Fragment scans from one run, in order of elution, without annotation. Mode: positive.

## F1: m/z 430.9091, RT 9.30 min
productMz:90.9843, i:30; productMz:121.1061, i:6; productMz:125.0630, i:4; productMz:131.0943, i:5; productMz:158.9723, i:12;
productMz:170.9724, i:5; productMz:182.9017, i:8; productMz:184.8936, i:7; productMz:215.1828, i:5; productMz:226.9088, i:10;
productMz:226.9551, i:100; productMz:227.9581, i:8; productMz:240.2318, i:7; productMz:268.8228, i:6; productMz:290.8834, i:4;
productMz:300.7791, i:4; productMz:304.9873, i:4; productMz:313.0909, i:4; productMz:320.8572, i:6; productMz:343.7737, i:4;
productMz:370.1625, i:3; productMz:386.8635, i:6; productMz:388.2828, i:4; productMz:428.2969, i:6; productMz:428.3313, i:6;
productMz:429.1547, i:4; productMz:429.3129, i:4

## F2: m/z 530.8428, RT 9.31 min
productMz:90.9845, i:17; productMz:140.0724, i:6; productMz:158.9678, i:33; productMz:190.0246, i:6; productMz:190.0817, i:4;
productMz:190.9090, i:9; productMz:191.9093, i:7; productMz:192.2416, i:9; productMz:222.9788, i:8; productMz:223.0841, i:5;
productMz:226.9017, i:9; productMz:226.9547, i:100; productMz:227.9586, i:9; productMz:270.8812, i:7; productMz:295.1049, i:9;
productMz:320.8643, i:5; productMz:324.1688, i:5; productMz:325.8113, i:8; productMz:326.9428, i:10; productMz:332.0137, i:9;
productMz:362.9016, i:4; productMz:362.9251, i:8; productMz:388.1145, i:5; productMz:471.2889, i:5; productMz:496.8227, i:5;
productMz:502.2563, i:5; productMz:514.9526, i:5; productMz:529.2994, i:6

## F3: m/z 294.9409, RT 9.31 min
productMz:86.0692, i:10; productMz:90.9822, i:100; productMz:104.0078, i:6; productMz:122.9912, i:6; productMz:158.9327, i:5;
productMz:158.9680, i:73; productMz:176.9794, i:10; productMz:226.9560, i:28; productMz:227.9585, i:5; productMz:274.0601, i:6

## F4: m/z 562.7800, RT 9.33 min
productMz:90.9841, i:24; productMz:151.0154, i:7; productMz:158.9650, i:52; productMz:159.9682, i:7; productMz:184.8939, i:8;
productMz:200.9457, i:7; productMz:204.9915, i:7; productMz:226.9524, i:100; productMz:227.9465, i:9; productMz:244.0827, i:12;
productMz:258.9096, i:8; productMz:261.2041, i:8; productMz:265.2759, i:7; productMz:282.2861, i:10; productMz:283.2850, i:9;
productMz:294.8688, i:7; productMz:309.9343, i:8; productMz:310.3099, i:15; productMz:311.3258, i:8; productMz:326.8772, i:12;
productMz:337.1129, i:9; productMz:358.9446, i:13; productMz:395.1716, i:8; productMz:399.2350, i:7; productMz:425.2738, i:10;
productMz:514.8975, i:10; productMz:559.3951, i:13; productMz:559.5186, i:9

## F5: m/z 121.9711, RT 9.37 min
productMz:78.9372, i:11; productMz:94.0742, i:15; productMz:105.0785, i:14; productMz:121.9713, i:100

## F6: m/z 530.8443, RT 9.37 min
productMz:90.9827, i:25; productMz:122.9278, i:3; productMz:142.8967, i:5; productMz:158.9685, i:13; productMz:172.9620, i:4;
productMz:184.8978, i:8; productMz:200.9538, i:5; productMz:207.0275, i:4; productMz:216.9286, i:4; productMz:226.9538, i:100;
productMz:227.9541, i:3; productMz:294.9368, i:7; productMz:298.8575, i:4; productMz:327.0529, i:4; productMz:405.0029, i:3;
productMz:414.7647, i:4; productMz:486.7928, i:3

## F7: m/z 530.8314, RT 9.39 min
productMz:90.9859, i:17; productMz:91.9866, i:8; productMz:129.8959, i:7; productMz:149.0916, i:12; productMz:158.9653, i:19;
productMz:182.9018, i:6; productMz:184.8884, i:12; productMz:190.8762, i:7; productMz:190.9036, i:15; productMz:192.9162, i:13;
productMz:200.9300, i:8; productMz:200.9582, i:18; productMz:209.9136, i:7; productMz:226.9099, i:11; productMz:226.9541, i:100;
productMz:227.9477, i:9; productMz:289.0413, i:9; productMz:290.8015, i:12; productMz:295.2081, i:6; productMz:318.9254, i:9;
productMz:319.1700, i:10; productMz:324.7971, i:12; productMz:326.8363, i:12; productMz:327.9700, i:8; productMz:394.8958, i:9;
productMz:443.1502, i:6; productMz:528.3974, i:6; productMz:530.8393, i:7

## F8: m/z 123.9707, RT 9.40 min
productMz:83.0665, i:43; productMz:84.0512, i:16; productMz:107.0689, i:16; productMz:123.9691, i:100

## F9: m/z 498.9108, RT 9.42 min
productMz:90.9685, i:6; productMz:90.9837, i:17; productMz:140.9749, i:5; productMz:158.9671, i:39; productMz:162.9137, i:7;
productMz:175.0383, i:7; productMz:184.8915, i:10; productMz:190.9692, i:9; productMz:192.9050, i:6; productMz:218.1533, i:9;
productMz:226.9553, i:100; productMz:281.9574, i:5; productMz:284.8329, i:14; productMz:285.7621, i:9; productMz:294.8379, i:7;
productMz:330.9941, i:9; productMz:333.0637, i:6; productMz:346.7950, i:7; productMz:357.1853, i:6; productMz:362.8874, i:5;
productMz:362.9268, i:21; productMz:363.1925, i:6; productMz:363.9786, i:7; productMz:457.0280, i:6; productMz:458.9767, i:5;
productMz:475.3889, i:7; productMz:496.3390, i:7; productMz:497.2890, i:5

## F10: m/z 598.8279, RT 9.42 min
productMz:90.9836, i:9; productMz:122.8771, i:6; productMz:134.0389, i:5; productMz:158.9673, i:17; productMz:182.8814, i:5;
productMz:184.8907, i:5; productMz:196.9895, i:7; productMz:204.9943, i:7; productMz:216.9252, i:5; productMz:218.9290, i:5;
productMz:226.9541, i:100; productMz:255.9255, i:6; productMz:264.9755, i:6; productMz:284.8106, i:6; productMz:294.9436, i:11;
productMz:296.8702, i:5; productMz:329.1258, i:5; productMz:332.9692, i:6; productMz:353.8116, i:6; productMz:362.9308, i:8;
productMz:369.9844, i:6; productMz:420.7872, i:7; productMz:420.8560, i:6; productMz:425.0586, i:5; productMz:430.9132, i:11;
productMz:489.5127, i:5; productMz:498.8382, i:5; productMz:596.3943, i:11

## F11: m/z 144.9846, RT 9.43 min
productMz:121.9447, i:4; productMz:121.9718, i:100; productMz:122.9764, i:4; productMz:123.9708, i:7; productMz:131.9658, i:11;
productMz:144.9866, i:38

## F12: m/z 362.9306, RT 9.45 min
productMz:80.9516, i:8; productMz:90.9821, i:100; productMz:132.9726, i:5; productMz:158.9687, i:94; productMz:162.9892, i:5;
productMz:184.8871, i:7; productMz:226.9181, i:6; productMz:226.9546, i:89; productMz:263.9403, i:9; productMz:277.2138, i:6;
productMz:322.1361, i:5; productMz:338.3094, i:6; productMz:361.0825, i:8; productMz:361.1508, i:10

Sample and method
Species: Homo sapiens
Mass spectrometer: impact
Study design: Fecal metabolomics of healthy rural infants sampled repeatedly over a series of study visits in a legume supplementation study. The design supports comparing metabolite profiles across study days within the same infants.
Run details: method: C18 reverse phase, ESI positive, Maxis Impact HD; material: feces; clinical group: healthy; time: day 18; extract: ethanol-water (9:1)
Project: Malawi Legume Study
Repository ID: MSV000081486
